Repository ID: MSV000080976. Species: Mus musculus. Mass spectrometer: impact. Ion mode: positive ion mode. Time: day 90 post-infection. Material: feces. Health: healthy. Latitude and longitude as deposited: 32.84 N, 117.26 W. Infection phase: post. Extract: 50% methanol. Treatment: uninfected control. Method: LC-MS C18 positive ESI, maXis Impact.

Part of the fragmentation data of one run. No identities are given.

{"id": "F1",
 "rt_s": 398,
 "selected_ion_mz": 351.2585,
 "productMz": [93.0726, 98.9772, 121.0325, 123.0432, 147.1225, 151.0445, 165.0949, 167.0368, 179.0380, 197.0445, 279.1637, 325.2078, 343.2094, 349.2369],
 "height": [0.16, 0.22, 0.15, 0.16, 0.12, 0.11, 0.16, 0.14, 0.11, 0.19, 0.12, 0.20, 0.15, 1.00]}

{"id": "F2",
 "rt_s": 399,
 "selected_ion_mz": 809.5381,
 "productMz": [131.0731, 351.2516, 737.5015, 738.5043],
 "height": [0.39, 0.14, 1.00, 0.35]}

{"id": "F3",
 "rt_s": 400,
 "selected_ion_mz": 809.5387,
 "productMz": [131.0736, 351.2528, 483.3110, 737.5012, 738.5060],
 "height": [0.38, 0.14, 0.16, 1.00, 0.33]}

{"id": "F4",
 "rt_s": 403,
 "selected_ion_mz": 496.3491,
 "productMz": [86.1008, 104.1107, 125.0033, 184.0759, 185.0794, 313.2758],
 "height": [0.06, 0.23, 0.08, 1.00, 0.07, 0.04]}

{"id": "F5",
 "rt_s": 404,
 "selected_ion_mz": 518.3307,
 "productMz": [86.1008, 104.1108, 125.0023, 146.9849, 184.0757, 185.0813, 313.2745, 314.2822, 459.2491, 460.2517, 461.2528, 515.3710, 516.3704],
 "height": [0.06, 0.30, 0.05, 0.19, 1.00, 0.04, 0.16, 0.05, 0.84, 0.24, 0.06, 0.10, 0.08]}

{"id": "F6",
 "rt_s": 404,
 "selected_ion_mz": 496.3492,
 "productMz": [86.1007, 104.1107, 125.0031, 184.0758, 185.0791],
 "height": [0.05, 0.23, 0.08, 1.00, 0.05]}

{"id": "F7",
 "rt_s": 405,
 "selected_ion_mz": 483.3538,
 "productMz": [121.1042, 133.1044, 135.1167, 149.1004, 184.0736, 308.2955, 313.2739, 335.1942, 339.2931, 397.2679, 441.3352, 446.2766, 463.2816, 465.3420, 480.2740, 481.3289],
 "height": [0.06, 0.04, 0.06, 0.05, 0.09, 0.11, 0.09, 0.04, 0.09, 0.04, 0.05, 0.05, 0.05, 0.05, 0.04, 1.00]}

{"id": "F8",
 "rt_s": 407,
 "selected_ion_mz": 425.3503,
 "productMz": [85.0328, 95.0878, 107.0892, 121.1038, 123.1196, 135.1194, 137.1002, 145.1036, 149.0992, 150.1014, 161.1357, 175.1142, 189.1309, 189.1639, 190.1323, 191.1087, 199.1530, 201.1335, 203.1462, 335.1925, 336.1941, 353.2024],
 "height": [0.11, 0.08, 0.06, 0.06, 0.08, 0.10, 0.06, 0.07, 1.00, 0.14, 0.06, 0.13, 0.51, 0.08, 0.11, 0.09, 0.07, 0.06, 0.08, 0.12, 0.07, 0.11]}

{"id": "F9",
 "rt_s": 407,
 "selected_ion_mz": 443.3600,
 "productMz": [95.0897, 109.1059, 121.1025, 123.1201, 133.1076, 135.1217, 149.0989, 149.1393, 150.1031, 151.0778, 159.1201, 163.1151, 165.0942, 174.1064, 175.1144, 189.1305, 190.1315, 191.1104, 203.1447, 215.1488, 255.2115, 425.3397],
 "height": [0.06, 0.06, 0.05, 0.07, 0.04, 0.07, 1.00, 0.06, 0.14, 0.09, 0.09, 0.04, 0.10, 0.08, 0.17, 0.68, 0.07, 0.06, 0.11, 0.06, 0.04, 0.12]}

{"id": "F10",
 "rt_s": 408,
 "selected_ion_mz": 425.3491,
 "productMz": [85.0332, 95.0890, 121.1047, 123.1223, 135.1205, 149.0997, 149.1369, 150.1034, 159.1197, 163.1162, 165.0930, 173.1340, 175.1145, 189.1306, 190.1348, 201.1266, 203.1429, 309.2605, 335.1902, 337.2085, 355.2178, 425.3435],
 "height": [0.09, 0.08, 0.07, 0.05, 0.08, 1.00, 0.07, 0.07, 0.09, 0.05, 0.08, 0.08, 0.14, 0.52, 0.07, 0.05, 0.15, 0.05, 0.08, 0.12, 0.08, 0.11]}

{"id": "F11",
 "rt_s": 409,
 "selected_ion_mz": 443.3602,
 "productMz": [81.0741, 107.0877, 109.1060, 121.1056, 123.1181, 133.1043, 135.1212, 147.1189, 149.0999, 149.1361, 150.1039, 151.0809, 159.1209, 161.1381, 165.0941, 174.1066, 175.1144, 189.1301, 190.1331, 203.1453, 204.1506, 425.3432],
 "height": [0.06, 0.06, 0.13, 0.07, 0.07, 0.15, 0.11, 0.10, 1.00, 0.06, 0.09, 0.07, 0.07, 0.06, 0.15, 0.07, 0.24, 0.42, 0.06, 0.21, 0.07, 0.11]}

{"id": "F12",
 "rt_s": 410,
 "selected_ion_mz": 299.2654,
 "productMz": [67.0578, 69.0746, 79.0588, 81.0746, 83.0899, 91.0588, 93.0747, 95.0892, 97.1051, 105.0747, 107.0889, 109.1049, 119.0883, 121.1049, 123.1203, 133.1045, 135.1206, 147.1206, 149.1347, 161.1359, 163.1509, 175.1510],
 "height": [0.16, 0.19, 0.23, 0.52, 0.48, 0.24, 0.47, 1.00, 0.37, 0.25, 0.47, 0.65, 0.36, 0.63, 0.25, 0.52, 0.35, 0.37, 0.32, 0.23, 0.26, 0.19]}

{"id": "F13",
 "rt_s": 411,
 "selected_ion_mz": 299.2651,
 "productMz": [67.0594, 69.0746, 79.0592, 81.0742, 83.0903, 91.0589, 93.0739, 95.0899, 97.1055, 105.0736, 107.0896, 109.1047, 119.0892, 121.1042, 123.1208, 133.1042, 135.1206, 147.1207, 149.1349, 161.1351, 163.1512, 175.1513],
 "height": [0.15, 0.16, 0.18, 0.49, 0.43, 0.24, 0.31, 1.00, 0.37, 0.20, 0.49, 0.60, 0.29, 0.48, 0.31, 0.50, 0.38, 0.28, 0.35, 0.32, 0.27, 0.20]}

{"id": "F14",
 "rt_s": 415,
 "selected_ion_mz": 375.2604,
 "productMz": [95.0893, 121.1036, 147.1204, 149.0632, 150.0707, 151.0785, 152.0829, 159.1190, 163.0778, 177.0938, 189.0951, 191.1105, 203.1127, 205.1250, 215.1806, 337.2033, 351.1821, 355.2175],
 "height": [0.06, 0.05, 0.04, 0.06, 0.05, 1.00, 0.05, 0.04, 0.06, 0.08, 0.05, 0.33, 0.06, 0.06, 0.04, 0.13, 0.05, 0.07]}

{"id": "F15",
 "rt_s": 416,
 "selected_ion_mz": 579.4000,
 "productMz": [109.1058, 111.1205, 141.0215, 147.1196, 159.0323, 161.1361, 175.1506, 179.1835, 187.1519, 203.1823, 205.1974, 215.1800, 241.1968, 255.2131, 259.2090, 283.2452, 367.3372, 368.3407, 385.3467, 386.3513, 577.3570, 577.8589],
 "height": [0.08, 0.08, 0.50, 0.13, 0.13, 0.08, 0.09, 0.09, 0.09, 0.11, 0.08, 0.08, 0.22, 0.19, 0.12, 0.09, 1.00, 0.31, 0.57, 0.17, 0.31, 0.13]}

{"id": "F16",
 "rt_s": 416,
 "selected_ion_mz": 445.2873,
 "productMz": [85.0343, 119.0888, 145.1005, 147.1196, 149.0986, 151.0746, 154.0765, 161.1330, 165.0941, 180.0753, 181.0823, 201.0989, 223.1314, 230.1183, 259.1404, 276.1546, 290.1765, 322.1598, 409.2690, 409.7665, 425.3412, 443.3405],
 "height": [0.20, 0.24, 0.19, 0.26, 0.52, 0.25, 0.22, 0.21, 0.48, 0.30, 0.30, 1.00, 0.31, 0.33, 0.29, 0.18, 0.21, 0.30, 0.96, 0.30, 0.33, 0.23]}

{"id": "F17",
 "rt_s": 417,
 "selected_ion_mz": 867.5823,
 "productMz": [131.0737, 132.0764, 795.5466, 796.5471],
 "height": [1.00, 0.32, 0.81, 0.45]}

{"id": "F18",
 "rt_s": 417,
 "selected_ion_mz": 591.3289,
 "productMz": [180.1044, 301.1562, 302.1596, 303.1712, 466.2350],
 "height": [0.34, 1.00, 0.19, 0.14, 0.14]}

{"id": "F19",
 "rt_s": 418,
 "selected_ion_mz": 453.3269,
 "productMz": [81.0735, 95.0901, 107.0899, 115.0403, 119.0895, 121.1065, 123.0474, 135.1206, 137.0638, 145.1030, 149.1309, 159.1228, 161.1329, 165.0936, 177.0923, 191.1096, 205.1269, 337.2078, 361.2749, 451.2700],
 "height": [0.11, 0.26, 0.21, 1.00, 0.13, 0.14, 0.12, 0.22, 0.68, 0.11, 0.21, 0.13, 0.19, 0.32, 0.18, 0.15, 0.16, 0.18, 0.23, 0.14]}

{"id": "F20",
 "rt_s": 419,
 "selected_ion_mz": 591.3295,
 "productMz": [180.1050, 181.1069, 214.0498, 299.1399, 301.1562, 302.1588, 303.1711, 466.2349, 467.2376, 588.3297],
 "height": [0.38, 0.05, 0.07, 0.04, 1.00, 0.18, 0.18, 0.16, 0.04, 0.05]}

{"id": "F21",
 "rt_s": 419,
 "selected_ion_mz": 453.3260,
 "productMz": [81.0744, 95.0892, 109.1042, 115.0405, 123.1205, 135.1196, 137.0638, 151.0780, 153.1309, 159.1241, 161.1088, 163.0787, 165.0933, 179.1066, 201.1711, 203.1086, 203.1800, 204.1143, 205.1241, 317.2466, 361.2776, 389.2970],
 "height": [0.23, 0.54, 0.37, 1.00, 0.21, 0.30, 0.44, 0.35, 0.24, 0.26, 0.22, 0.30, 0.69, 0.20, 0.26, 0.32, 0.26, 0.20, 0.30, 0.27, 0.27, 0.23]}

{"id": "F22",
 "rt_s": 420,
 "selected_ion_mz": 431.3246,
 "productMz": [109.0701, 109.1044, 119.0888, 121.1040, 123.1202, 135.1203, 137.0638, 145.1059, 147.1189, 157.1045, 159.1203, 175.1150, 177.0936, 211.1508, 253.1962, 254.1985, 271.2073, 272.2113, 355.2649, 413.3077, 414.3067, 429.3013],
 "height": [0.11, 0.13, 0.10, 0.16, 0.09, 0.13, 0.25, 0.09, 0.16, 0.26, 0.21, 0.19, 0.27, 0.09, 0.74, 0.18, 1.00, 0.27, 0.09, 0.08, 0.12, 0.09]}

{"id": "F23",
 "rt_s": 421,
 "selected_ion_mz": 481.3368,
 "productMz": [86.1009, 104.1106, 125.0028, 135.1188, 137.0990, 141.0742, 149.0993, 150.1018, 165.0950, 184.0752, 187.0401, 205.1282, 219.1427, 224.0934, 231.1419, 236.0759, 317.2463, 318.2506, 425.3420, 479.2500, 479.2795, 479.3292],
 "height": [0.13, 0.29, 0.28, 0.09, 0.09, 0.10, 0.20, 0.10, 0.65, 0.37, 0.34, 0.13, 0.09, 0.43, 0.10, 0.11, 1.00, 0.24, 0.13, 0.09, 0.12, 0.11]}

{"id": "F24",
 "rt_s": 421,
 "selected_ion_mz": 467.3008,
 "productMz": [135.1214, 149.0976, 189.1331, 292.2984, 317.2509, 320.2064, 389.2163, 438.2950, 447.2641, 465.2990, 467.2947],
 "height": [0.08, 0.11, 0.06, 0.08, 0.05, 0.05, 0.07, 0.06, 0.05, 0.17, 1.00]}

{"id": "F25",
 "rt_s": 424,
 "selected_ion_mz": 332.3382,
 "productMz": [91.0585, 92.0608, 240.2227, 240.2707, 241.2732],
 "height": [0.94, 0.11, 0.05, 1.00, 0.21]}

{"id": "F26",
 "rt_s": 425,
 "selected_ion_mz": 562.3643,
 "productMz": [103.0790, 117.0938, 121.1018, 131.0732, 132.0777, 146.0635, 174.0949, 175.1338, 194.1062, 201.0998, 230.1181, 259.1379, 357.2787, 371.2527, 491.3056, 526.3409, 526.8422, 527.3405, 527.8387, 559.2719, 559.3474, 560.5153],
 "height": [0.12, 0.09, 0.04, 0.80, 0.06, 0.09, 0.06, 0.04, 0.05, 0.08, 0.16, 0.06, 0.05, 0.05, 0.08, 1.00, 0.56, 0.26, 0.07, 0.04, 0.08, 0.05]}

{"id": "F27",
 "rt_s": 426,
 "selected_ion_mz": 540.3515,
 "productMz": [103.0787, 107.0909, 117.0929, 131.0731, 132.0750, 162.9093, 175.1333, 194.1097, 201.0983, 230.1184, 259.1419, 288.1632, 327.1820, 371.2444, 415.2478, 433.2602, 451.2796, 504.3266, 504.8302, 505.3260, 511.3480, 524.1128],
 "height": [0.13, 0.08, 0.08, 0.66, 0.07, 0.10, 0.12, 0.09, 0.12, 0.18, 0.08, 0.10, 0.07, 0.07, 0.10, 0.07, 0.09, 1.00, 0.65, 0.24, 0.07, 0.10]}

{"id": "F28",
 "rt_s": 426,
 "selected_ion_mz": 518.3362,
 "productMz": [103.0787, 117.0942, 131.0732, 175.1345, 181.0841, 184.0744, 194.1124, 201.0969, 230.1177, 259.1433, 415.2236, 433.2218, 473.2971, 482.3145, 482.8159, 483.3167, 483.8178, 500.3755, 515.3211, 515.3724, 516.3188, 516.3829],
 "height": [0.08, 0.08, 0.42, 0.13, 0.08, 0.17, 0.07, 0.24, 0.10, 0.08, 0.09, 0.11, 0.10, 1.00, 0.72, 0.15, 0.08, 0.12, 0.48, 0.22, 0.21, 0.17]}

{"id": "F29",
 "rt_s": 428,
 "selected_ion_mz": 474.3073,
 "productMz": [93.0729, 95.0894, 107.0901, 131.0746, 137.1005, 147.1190, 149.1006, 152.0344, 165.0948, 181.0819, 201.1006, 203.1095, 230.1183, 231.1366, 259.1413, 433.2711, 438.2903, 438.7918, 439.2944, 451.2734, 471.2486, 474.3006],
 "height": [0.02, 0.02, 0.02, 0.07, 0.04, 0.03, 0.03, 0.02, 0.20, 0.02, 0.04, 0.02, 0.04, 0.02, 0.03, 0.02, 0.39, 0.18, 0.12, 0.04, 0.03, 1.00]}

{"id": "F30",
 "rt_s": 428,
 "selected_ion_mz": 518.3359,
 "productMz": [103.0419, 117.0948, 131.0750, 157.1051, 175.1357, 184.0771, 375.1946, 389.2491, 482.3166, 482.8182, 483.3200, 489.3171, 500.3913, 515.2820, 515.3267, 515.3674, 516.3242, 516.3821],
 "height": [0.13, 0.23, 0.44, 0.12, 0.13, 0.29, 0.12, 0.12, 1.00, 0.56, 0.43, 0.13, 0.12, 0.24, 0.30, 0.31, 0.15, 0.12]}

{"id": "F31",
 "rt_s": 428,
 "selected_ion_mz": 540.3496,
 "productMz": [87.0494, 103.0425, 115.0793, 117.0957, 131.0735, 175.1374, 313.2044, 361.1876, 419.2276, 504.3282, 504.8301, 505.3407, 511.8244],
 "height": [0.13, 0.14, 0.12, 0.37, 0.53, 0.38, 0.11, 0.15, 0.17, 1.00, 0.56, 0.24, 0.14]}

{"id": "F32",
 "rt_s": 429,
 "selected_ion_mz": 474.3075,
 "productMz": [109.1032, 121.1050, 131.0729, 149.1005, 165.0922, 173.0897, 174.0919, 181.0795, 194.1078, 201.0985, 205.1240, 230.1186, 259.1381, 281.1345, 307.1420, 371.2387, 438.2907, 438.7914, 439.2926, 448.3098, 471.2456, 472.2648],
 "height": [0.06, 0.05, 0.20, 0.06, 0.23, 0.06, 0.07, 0.05, 0.05, 0.12, 0.05, 0.12, 0.07, 0.05, 0.05, 0.05, 1.00, 0.36, 0.22, 0.05, 0.05, 0.05]}

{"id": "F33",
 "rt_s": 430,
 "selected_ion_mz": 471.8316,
 "productMz": [85.0341, 98.9882, 107.0904, 109.1061, 117.0967, 131.0713, 133.1055, 135.0827, 155.0143, 165.0936, 174.0939, 175.1455, 181.0806, 194.1081, 201.0986, 223.1253, 230.1203, 429.2898, 438.2889, 438.7895, 439.2862, 469.2727],
 "height": [0.04, 0.05, 0.05, 0.07, 0.04, 0.06, 0.07, 0.05, 0.13, 0.15, 0.08, 0.04, 0.05, 0.07, 0.14, 0.04, 0.13, 0.07, 1.00, 0.38, 0.07, 0.06]}

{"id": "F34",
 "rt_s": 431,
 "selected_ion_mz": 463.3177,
 "productMz": [109.1019, 131.0732, 132.0780, 147.1219, 151.0778, 152.0818, 165.0931, 191.1090, 233.1573, 385.2231, 389.2598, 403.2298, 415.2537, 451.2767, 460.3367, 461.2672, 461.3295],
 "height": [0.05, 0.24, 0.05, 0.05, 1.00, 0.08, 0.05, 0.08, 0.04, 0.05, 0.05, 0.08, 0.04, 0.14, 0.06, 0.05, 0.06]}

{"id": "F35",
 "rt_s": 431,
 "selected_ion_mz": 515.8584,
 "productMz": [103.0433, 117.0947, 121.1073, 175.1355, 233.1767, 337.2537, 375.2009, 433.2422, 447.2932, 482.3168, 489.3191, 491.2848, 513.3200, 513.3579, 514.2632, 514.3055, 514.3582],
 "height": [0.55, 0.58, 0.60, 0.62, 0.53, 0.47, 0.56, 0.58, 0.52, 1.00, 0.48, 0.69, 0.72, 0.98, 0.85, 0.76, 0.55]}

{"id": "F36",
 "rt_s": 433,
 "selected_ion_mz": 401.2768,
 "productMz": [95.0890, 107.0875, 121.1050, 123.0833, 135.1216, 149.1351, 151.0788, 152.0820, 177.0936, 191.1099, 192.1112, 203.1068, 205.1239],
 "height": [0.05, 0.04, 0.07, 0.04, 0.09, 0.05, 1.00, 0.08, 0.11, 0.43, 0.06, 0.04, 0.19]}

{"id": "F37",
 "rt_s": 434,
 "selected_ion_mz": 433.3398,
 "productMz": [85.0697, 107.0885, 133.1054, 135.1196, 145.1044, 147.1195, 149.0984, 159.1221, 161.1367, 173.1358, 215.1799, 255.2130, 256.2153, 273.2227, 274.2254, 357.2771, 413.3412, 415.3221, 416.3241, 433.3356],
 "height": [0.06, 0.05, 0.06, 0.04, 0.10, 0.19, 0.04, 0.08, 0.21, 0.10, 0.06, 0.96, 0.19, 1.00, 0.16, 0.05, 0.07, 0.17, 0.05, 0.06]}

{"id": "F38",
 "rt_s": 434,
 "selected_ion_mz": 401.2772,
 "productMz": [95.0910, 105.0748, 107.0872, 109.1047, 121.1027, 135.0838, 135.1213, 145.1040, 147.1201, 149.1351, 151.0787, 152.0819, 177.0945, 177.1286, 191.1090, 192.1121, 201.1665, 205.1253, 255.2136, 257.2287, 353.2056, 385.3451],
 "height": [0.08, 0.06, 0.05, 0.05, 0.05, 0.05, 0.08, 0.05, 0.10, 0.09, 1.00, 0.13, 0.09, 0.05, 0.32, 0.06, 0.06, 0.12, 0.06, 0.07, 0.05, 0.09]}

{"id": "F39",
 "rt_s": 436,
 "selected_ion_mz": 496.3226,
 "productMz": [98.9871, 104.1090, 109.1063, 124.0402, 155.0130, 173.0243, 184.0773, 331.1753, 332.1701, 355.1925, 371.2032, 447.2643, 467.3104, 467.8087, 494.3520],
 "height": [0.17, 0.07, 0.09, 0.10, 1.00, 0.08, 0.15, 0.06, 0.06, 0.07, 0.07, 0.11, 0.09, 0.06, 0.06]}

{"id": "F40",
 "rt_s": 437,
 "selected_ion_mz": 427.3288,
 "productMz": [123.0838, 135.1194, 151.0785, 152.0817, 153.1295, 175.1144, 177.0955, 191.1081, 203.1109, 205.1250, 321.2131, 339.2214, 357.2324],
 "height": [0.05, 0.05, 1.00, 0.12, 0.04, 0.05, 0.05, 0.21, 0.04, 0.07, 0.05, 0.15, 0.14]}

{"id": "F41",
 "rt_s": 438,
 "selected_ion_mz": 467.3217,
 "productMz": [95.0911, 151.0794, 155.0175, 194.1297, 317.2483, 318.2494, 464.3067, 465.3036],
 "height": [0.06, 0.28, 0.07, 0.10, 1.00, 0.18, 0.08, 0.29]}

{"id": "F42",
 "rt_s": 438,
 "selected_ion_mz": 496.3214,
 "productMz": [95.0913, 98.9884, 105.0742, 133.1039, 149.1341, 155.0151, 184.0759, 229.0499, 331.1673, 447.2613, 460.2961, 467.3144, 493.2963],
 "height": [0.10, 0.42, 0.11, 0.09, 0.13, 1.00, 0.26, 0.12, 0.14, 0.14, 0.13, 0.13, 0.14]}

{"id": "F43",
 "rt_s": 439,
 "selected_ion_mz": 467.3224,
 "productMz": [149.0983, 151.0788, 155.0123, 194.1288, 317.2471, 318.2512, 465.2959],
 "height": [0.14, 0.11, 0.09, 0.08, 1.00, 0.26, 0.35]}

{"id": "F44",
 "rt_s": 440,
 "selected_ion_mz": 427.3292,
 "productMz": [95.0909, 133.1030, 135.1180, 149.1355, 151.0786, 152.0821, 159.1215, 165.0941, 177.0951, 191.1092, 203.1103, 205.1242, 339.2218, 357.2327, 375.2401],
 "height": [0.05, 0.04, 0.08, 0.04, 1.00, 0.17, 0.05, 0.12, 0.05, 0.21, 0.04, 0.09, 0.16, 0.12, 0.04]}

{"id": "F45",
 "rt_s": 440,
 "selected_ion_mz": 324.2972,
 "productMz": [62.0664, 67.0596, 79.0592, 81.0743, 83.0900, 91.0584, 93.0743, 95.0893, 97.1064, 105.0732, 107.0894, 109.1048, 119.0887, 121.1048, 123.1199, 133.1045, 135.1200, 147.1209, 161.1347, 175.1492, 306.2807, 307.2669],
 "height": [0.18, 0.24, 0.26, 0.72, 0.11, 0.16, 0.30, 1.00, 0.11, 0.18, 0.21, 0.42, 0.20, 0.19, 0.14, 0.26, 0.16, 0.22, 0.13, 0.11, 0.72, 0.20]}

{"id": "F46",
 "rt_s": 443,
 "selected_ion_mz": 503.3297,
 "productMz": [117.0947, 131.0739, 181.0838, 192.0512, 194.1069, 201.0982, 259.1407, 389.2513, 467.3110, 467.8116, 468.3130, 500.3952, 501.3057, 501.3565],
 "height": [0.06, 0.16, 0.05, 0.06, 0.04, 0.06, 0.04, 0.05, 1.00, 0.48, 0.21, 0.05, 0.04, 0.10]}

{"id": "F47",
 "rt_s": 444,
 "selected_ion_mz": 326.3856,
 "productMz": [95.0902, 184.2083, 186.2240, 187.2280],
 "height": [0.04, 0.13, 1.00, 0.14]}

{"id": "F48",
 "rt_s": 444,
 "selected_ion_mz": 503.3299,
 "productMz": [103.0788, 117.0937, 122.0302, 131.0733, 181.0856, 230.1188, 371.2344, 389.2556, 403.2240, 467.2206, 467.3085, 467.8107, 468.3145, 500.3778, 501.3513],
 "height": [0.05, 0.08, 0.07, 0.26, 0.04, 0.09, 0.05, 0.07, 0.05, 0.05, 1.00, 0.67, 0.21, 0.08, 0.09]}

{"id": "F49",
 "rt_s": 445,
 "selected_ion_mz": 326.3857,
 "productMz": [184.2088, 186.2242, 187.2280],
 "height": [0.11, 1.00, 0.11]}

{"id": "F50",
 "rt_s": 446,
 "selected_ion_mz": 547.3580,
 "productMz": [103.0425, 104.1111, 108.0900, 117.0947, 125.0034, 131.0725, 184.0755, 236.0771, 317.1590, 375.2083, 389.2492, 433.2447, 487.2811, 487.3287, 491.2850, 505.3239, 511.3376, 511.8316, 518.3417, 518.8409, 519.3429, 523.3298],
 "height": [0.52, 0.39, 0.27, 0.84, 0.27, 0.27, 0.93, 0.30, 0.52, 0.42, 0.31, 0.46, 0.60, 0.35, 0.63, 0.54, 0.39, 0.50, 1.00, 0.59, 0.27, 0.37]}

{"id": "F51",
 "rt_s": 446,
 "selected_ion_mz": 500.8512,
 "productMz": [103.0810, 131.0736, 164.0377, 175.1365, 181.0847, 194.1091, 389.2507, 467.3091, 467.8097, 468.3128, 498.3535],
 "height": [0.07, 0.25, 0.05, 0.06, 0.04, 0.04, 0.07, 1.00, 0.38, 0.08, 0.10]}

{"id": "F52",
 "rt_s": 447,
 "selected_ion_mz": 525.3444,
 "productMz": [86.1006, 104.1105, 117.0585, 117.0949, 125.0041, 175.1366, 184.0760, 341.3096, 389.2155, 489.3268, 496.3327, 496.8313, 497.3338, 505.2980, 506.3594],
 "height": [0.05, 0.23, 0.06, 0.07, 0.10, 0.06, 1.00, 0.04, 0.05, 0.06, 0.09, 0.09, 0.04, 0.05, 0.04]}

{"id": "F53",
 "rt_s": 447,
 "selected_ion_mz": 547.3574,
 "productMz": [104.1105, 175.1364, 184.0758, 236.0739, 259.1162, 313.1961, 317.1595, 341.3052, 375.2046, 433.2422, 434.2464, 487.2823, 491.2910, 505.3242, 511.3377, 511.8317, 518.3438],
 "height": [0.13, 0.23, 1.00, 0.19, 0.15, 0.17, 0.20, 0.12, 0.13, 0.48, 0.13, 0.26, 0.12, 0.16, 0.18, 0.11, 0.14]}

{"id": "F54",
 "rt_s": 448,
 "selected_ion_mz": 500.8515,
 "productMz": [81.0743, 87.0481, 117.0950, 131.0744, 201.1004, 337.2756, 467.3111, 467.8123, 468.3089, 498.3574, 499.3227],
 "height": [0.06, 0.06, 0.12, 0.15, 0.06, 0.06, 1.00, 0.38, 0.11, 0.10, 0.15]}

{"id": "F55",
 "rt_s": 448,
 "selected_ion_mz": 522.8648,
 "productMz": [104.1111, 117.0590, 117.0936, 125.0028, 175.1364, 184.0757, 185.0806, 341.3073, 389.2146, 447.2663, 487.3253, 496.3330, 496.8295, 505.3033],
 "height": [0.27, 0.07, 0.14, 0.07, 0.06, 1.00, 0.05, 0.06, 0.06, 0.05, 0.05, 0.17, 0.12, 0.07]}

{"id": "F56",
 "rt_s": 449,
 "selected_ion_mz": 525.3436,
 "productMz": [104.1109, 117.0949, 125.0039, 175.1377, 184.0762, 185.0808, 255.1616, 331.1712, 341.3022, 389.2175, 447.2592, 447.2930, 496.3305, 496.8374, 505.2901, 506.3580, 523.3243],
 "height": [0.29, 0.07, 0.06, 0.07, 1.00, 0.08, 0.05, 0.04, 0.05, 0.08, 0.04, 0.04, 0.23, 0.08, 0.05, 0.08, 0.04]}

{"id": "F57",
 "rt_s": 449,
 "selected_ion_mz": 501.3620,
 "productMz": [99.0821, 115.0786, 131.0753, 230.1183, 467.3088, 467.8123, 499.3308, 499.3766, 501.3568],
 "height": [0.03, 0.03, 0.04, 0.04, 0.16, 0.14, 0.06, 0.12, 1.00]}

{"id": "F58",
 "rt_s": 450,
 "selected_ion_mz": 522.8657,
 "productMz": [86.1004, 104.1118, 117.0569, 125.0029, 147.1166, 184.0767, 185.0788, 223.1117, 313.1940, 331.1715, 331.2072, 341.3080, 389.2140, 389.2500, 447.2619, 487.3378, 496.3295, 496.8344, 505.2946, 506.3618, 520.3328, 521.3427],
 "height": [0.05, 0.17, 0.09, 0.12, 0.05, 1.00, 0.11, 0.06, 0.05, 0.08, 0.08, 0.08, 0.09, 0.08, 0.16, 0.05, 0.23, 0.13, 0.06, 0.08, 0.05, 0.05]}

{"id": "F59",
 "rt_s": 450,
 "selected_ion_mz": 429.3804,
 "productMz": [137.0999, 165.0940, 166.0968],
 "height": [0.06, 1.00, 0.10]}

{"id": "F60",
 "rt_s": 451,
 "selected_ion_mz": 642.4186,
 "productMz": [117.0936, 131.0739, 165.0942, 166.0982, 175.1372, 189.1172, 199.0240, 219.0521, 233.1789, 241.0306, 255.1584, 341.1274, 371.1737, 469.3209, 469.3662, 470.3707, 577.8749, 606.3956, 606.8985, 607.3900, 613.4141, 613.9156],
 "height": [0.11, 0.24, 0.96, 0.14, 0.16, 0.06, 0.11, 0.08, 0.06, 0.16, 0.08, 0.06, 0.08, 0.10, 1.00, 0.28, 0.07, 0.38, 0.21, 0.06, 0.06, 0.06]}
